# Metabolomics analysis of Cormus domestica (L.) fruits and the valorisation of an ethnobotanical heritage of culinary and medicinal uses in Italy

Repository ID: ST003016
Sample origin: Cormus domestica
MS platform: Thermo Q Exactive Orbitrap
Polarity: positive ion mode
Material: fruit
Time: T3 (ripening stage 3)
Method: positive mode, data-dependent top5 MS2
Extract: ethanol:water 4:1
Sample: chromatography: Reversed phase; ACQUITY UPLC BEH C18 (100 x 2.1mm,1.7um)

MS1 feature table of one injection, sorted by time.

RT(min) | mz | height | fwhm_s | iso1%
9.26 | 343.295 | 5.2e6 | 3 | 20
9.26 | 365.277 | 4.9e6 | 3 | 20
9.26 | 119.085 | 9.1e5 | 4 | -
9.26 | 294.240 | 8.5e5 | 4 | -
9.27 | 173.985 | 3.8e6 | 7 | -
9.27 | 309.203 | 3.2e6 | 4 | -
9.27 | 453.336 | 2.0e6 | 3 | -
9.27 | 281.172 | 1.7e6 | 5 | -
9.27 | 256.263 | 1.3e6 | 4 | -
9.27 | 315.253 | 7.4e5 | 5 | -
9.29 | 357.201 | 3.2e6 | 4 | 20
9.29 | 277.216 | 2.6e6 | 4 | 20
9.29 | 309.242 | 1.7e6 | 4 | -
9.29 | 219.174 | 1.3e6 | 5 | -
9.29 | 311.221 | 1.0e6 | 6 | -
9.29 | 342.264 | 8.7e5 | 3 | -
9.29 | 367.233 | 8.3e5 | 3 | -
9.29 | 351.184 | 6.2e5 | 3 | -
9.29 | 351.193 | 6.0e5 | 3 | -
9.30 | 195.138 | 4.0e6 | 4 | 14
9.30 | 333.203 | 2.2e6 | 4 | 23
9.30 | 213.148 | 1.8e6 | 4 | -
9.30 | 383.210 | 1.6e6 | 3 | -
9.30 | 393.261 | 1.1e6 | 9 | -
9.30 | 149.132 | 1.1e6 | 4 | -
9.30 | 397.190 | 7.8e5 | 4 | -
9.30 | 407.176 | 5.8e5 | 4 | -
9.31 | 191.085 | 4.7e6 | 3 | 14
9.31 | 277.120 | 2.0e6 | 3 | -
9.31 | 279.193 | 1.4e6 | 30 | -
9.31 | 271.227 | 6.3e5 | 9 | -
9.33 | 221.151 | 2.0e6 | 3 | -
9.33 | 457.277 | 7.7e5 | 3 | -
9.33 | 327.252 | 6.7e5 | 14 | -
9.33 | 351.214 | 5.6e5 | 25 | -
9.34 | 318.315 | 2.6e6 | 3 | -
9.34 | 349.235 | 2.0e6 | 6 | 21
9.34 | 302.305 | 1.8e6 | 3 | -
9.34 | 343.154 | 1.3e6 | 5 | -
9.34 | 289.214 | 1.3e6 | 4 | -
9.34 | 267.232 | 6.5e5 | 6 | -
9.34 | 341.268 | 6.1e5 | 4 | -
9.35 | 163.075 | 4.4e6 | 4 | -
9.35 | 273.146 | 3.9e6 | 4 | -
9.35 | 195.102 | 3.2e6 | 4 | -
9.35 | 141.958 | 2.4e6 | 7 | -
9.35 | 381.261 | 1.6e6 | 12 | 27
9.35 | 185.057 | 1.0e6 | 3 | -
9.35 | 346.331 | 6.8e5 | 3 | -
9.35 | 177.091 | 6.8e5 | 4 | -
9.35 | 360.180 | 5.4e5 | 3 | -
9.35 | 413.287 | 5.1e5 | 3 | -
9.37 | 509.324 | 4.9e6 | 4 | 34
9.37 | 379.245 | 2.4e6 | 4 | 21
9.37 | 200.201 | 1.9e6 | 3 | -
9.37 | 487.341 | 8.5e5 | 3 | -
9.37 | 283.188 | 5.9e5 | 6 | -
9.38 | 255.193 | 1.6e6 | 8 | -
9.39 | 201.088 | 3.5e6 | 3 | -
9.39 | 161.096 | 3.2e6 | 6 | -
9.39 | 159.117 | 2.8e6 | 3 | -
9.39 | 305.151 | 1.6e6 | 3 | -
9.39 | 284.222 | 1.4e6 | 3 | -
9.39 | 177.127 | 1.4e6 | 3 | -
9.39 | 312.253 | 1.1e6 | 3 | -
9.39 | 175.112 | 1.1e6 | 3 | -
9.39 | 193.122 | 8.9e5 | 6 | -
9.39 | 349.141 | 8.8e5 | 3 | -
9.41 | 273.182 | 1.3e6 | 3 | -
9.42 | 173.985 | 3.6e6 | 65 | -
9.42 | 255.243 | 1.3e6 | 3 | -
9.42 | 251.164 | 1.2e6 | 4 | -
9.42 | 137.060 | 6.0e5 | 7 | -
9.43 | 145.049 | 4.9e6 | 16 | -
9.43 | 299.219 | 7.4e5 | 5 | -
9.45 | 511.339 | 5.7e6 | 3 | 30
9.45 | 579.292 | 5.3e6 | 2 | -
9.45 | 317.115 | 4.2e6 | 3 | -
9.45 | 333.203 | 4.0e6 | 4 | 21
9.45 | 324.217 | 3.3e6 | 3 | -
9.45 | 338.232 | 2.8e6 | 3 | -
9.45 | 363.111 | 1.5e6 | 2 | -
9.45 | 311.221 | 1.4e6 | 4 | -
9.45 | 361.198 | 1.1e6 | 3 | -
9.45 | 191.143 | 9.4e5 | 5 | -
9.45 | 135.080 | 9.2e5 | 3 | -
9.46 | 286.274 | 1.8e6 | 3 | -
9.46 | 278.248 | 8.3e5 | 3 | -
9.47 | 280.261 | 4.9e6 | 4 | -
9.47 | 349.271 | 4.7e6 | 4 | 20
9.47 | 524.444 | 1.4e6 | 3 | -
9.47 | 309.279 | 1.0e6 | 3 | -
9.47 | 240.268 | 1.0e6 | 3 | -
9.47 | 281.209 | 5.3e5 | 19 | -
9.49 | 313.143 | 2.5e6 | 4 | -
9.49 | 326.245 | 2.2e6 | 3 | -
9.49 | 98.984 | 1.6e6 | 8 | -
9.49 | 211.109 | 1.0e6 | 4 | -
9.50 | 338.266 | 5.8e6 | 3 | 20
9.50 | 318.240 | 4.4e6 | 4 | 20
9.50 | 296.258 | 1.7e6 | 3 | -
9.50 | 295.167 | 1.4e6 | 3 | -
9.50 | 271.220 | 1.4e6 | 2 | -
9.50 | 312.230 | 9.0e5 | 5 | -
9.50 | 509.324 | 6.4e5 | 4 | -
9.50 | 421.292 | 6.1e5 | 34 | -
9.51 | 259.190 | 3.4e6 | 3 | -
9.51 | 323.219 | 1.2e6 | 6 | -
9.51 | 337.235 | 1.1e6 | 5 | -
9.51 | 403.281 | 9.5e5 | 4 | -
9.53 | 317.115 | 6.7e6 | 3 | 18
9.53 | 324.217 | 6.3e6 | 3 | 19
9.53 | 338.232 | 4.1e6 | 3 | -
9.53 | 363.111 | 2.9e6 | 3 | -
9.53 | 369.128 | 2.6e6 | 3 | -
9.53 | 310.235 | 2.3e6 | 3 | -
9.53 | 310.201 | 1.7e6 | 3 | -
9.53 | 121.028 | 1.7e6 | 3 | -
9.53 | 387.078 | 1.3e6 | 3 | -
9.53 | 395.138 | 9.5e5 | 2 | -
9.54 | 251.200 | 5.9e6 | 4 | 15
9.54 | 377.266 | 2.5e6 | 9 | 22
9.54 | 391.245 | 1.8e6 | 5 | -
9.54 | 191.179 | 1.3e6 | 4 | -
9.54 | 173.078 | 1.3e6 | 52 | -
9.54 | 355.284 | 6.3e5 | 10 | -
9.55 | 346.310 | 1.4e6 | 3 | -
9.55 | 347.255 | 1.4e6 | 4 | -
9.57 | 339.250 | 8.9e5 | 3 | -
9.57 | 366.292 | 7.9e5 | 24 | -
9.58 | 348.326 | 5.8e6 | 3 | -
9.58 | 91.054 | 3.0e6 | 3 | -
9.58 | 493.329 | 1.9e6 | 3 | -
9.58 | 315.193 | 1.4e6 | 5 | -
9.58 | 240.268 | 8.9e5 | 3 | -
9.58 | 363.250 | 6.8e5 | 26 | -
9.59 | 361.222 | 3.9e6 | 4 | -
9.59 | 293.245 | 1.4e6 | 6 | -
9.59 | 359.255 | 8.8e5 | 4 | -
9.59 | 337.273 | 5.4e5 | 4 | -
9.61 | 333.203 | 4.1e6 | 4 | -
9.61 | 293.172 | 3.1e6 | 4 | -
9.61 | 311.221 | 8.0e5 | 4 | -
9.62 | 222.183 | 4.7e6 | 3 | -
9.62 | 317.209 | 4.6e6 | 3 | 18
9.62 | 277.216 | 3.9e6 | 4 | -
9.62 | 393.261 | 2.0e6 | 4 | 25
9.62 | 291.193 | 1.7e6 | 3 | -
9.62 | 353.268 | 5.2e5 | 13 | -
9.63 | 293.209 | 6.5e6 | 4 | 20
9.63 | 285.242 | 2.4e6 | 4 | -
9.63 | 271.227 | 1.3e6 | 4 | -
9.63 | 187.057 | 5.1e5 | 69 | -
9.66 | 423.308 | 7.4e5 | 6 | -
9.67 | 473.362 | 2.7e6 | 4 | -
9.67 | 287.198 | 1.3e6 | 3 | -
9.67 | 495.345 | 1.3e6 | 3 | 40
9.67 | 275.198 | 8.4e5 | 7 | -
9.67 | 191.179 | 8.2e5 | 5 | -
9.67 | 120.102 | 5.0e5 | 52 | -
9.69 | 365.266 | 4.1e6 | 6 | 21
9.70 | 303.169 | 1.8e6 | 3 | -
9.70 | 217.104 | 9.6e5 | 53 | -
9.71 | 379.282 | 1.4e6 | 4 | -
9.71 | 235.167 | 1.2e6 | 6 | -
9.71 | 217.068 | 7.3e5 | 70 | -
9.71 | 451.303 | 5.4e5 | 9 | -
9.71 | 231.047 | 5.2e5 | 54 | -
9.73 | 313.274 | 2.6e6 | 4 | -
9.73 | 265.177 | 1.9e6 | 3 | -
9.73 | 281.247 | 1.4e6 | 6 | -
9.73 | 299.258 | 1.3e6 | 5 | -
9.73 | 305.245 | 9.3e5 | 8 | -
9.73 | 425.287 | 6.6e5 | 4 | -
9.74 | 320.256 | 5.3e6 | 5 | 19
9.74 | 280.263 | 1.8e6 | 4 | -
9.75 | 349.235 | 4.6e6 | 4 | 20
9.75 | 310.237 | 3.4e6 | 3 | -
9.75 | 345.203 | 1.9e6 | 5 | -
9.75 | 411.093 | 1.8e6 | 4 | -
9.75 | 311.162 | 1.5e6 | 2 | -
9.75 | 255.232 | 1.4e6 | 6 | -
9.75 | 107.049 | 1.2e6 | 3 | -
9.75 | 419.313 | 8.1e5 | 3 | -
9.75 | 407.277 | 7.2e5 | 9 | -
9.75 | 342.300 | 5.9e5 | 6 | -
9.75 | 103.131 | 5.5e5 | 136 | -
9.77 | 361.271 | 4.6e6 | 4 | 22
9.77 | 290.233 | 4.3e6 | 3 | -
9.77 | 305.131 | 3.3e6 | 5 | -
9.77 | 291.193 | 3.0e6 | 4 | -
9.77 | 231.159 | 2.6e6 | 3 | -
9.77 | 104.107 | 2.3e6 | 3 | -
9.77 | 318.264 | 1.2e6 | 6 | -
9.77 | 139.112 | 1.0e6 | 4 | -
9.77 | 228.232 | 9.6e5 | 3 | -
9.77 | 121.101 | 8.9e5 | 5 | -
9.77 | 344.279 | 6.0e5 | 3 | -
9.77 | 255.193 | 6.0e5 | 4 | -
9.77 | 117.982 | 5.3e5 | 107 | -
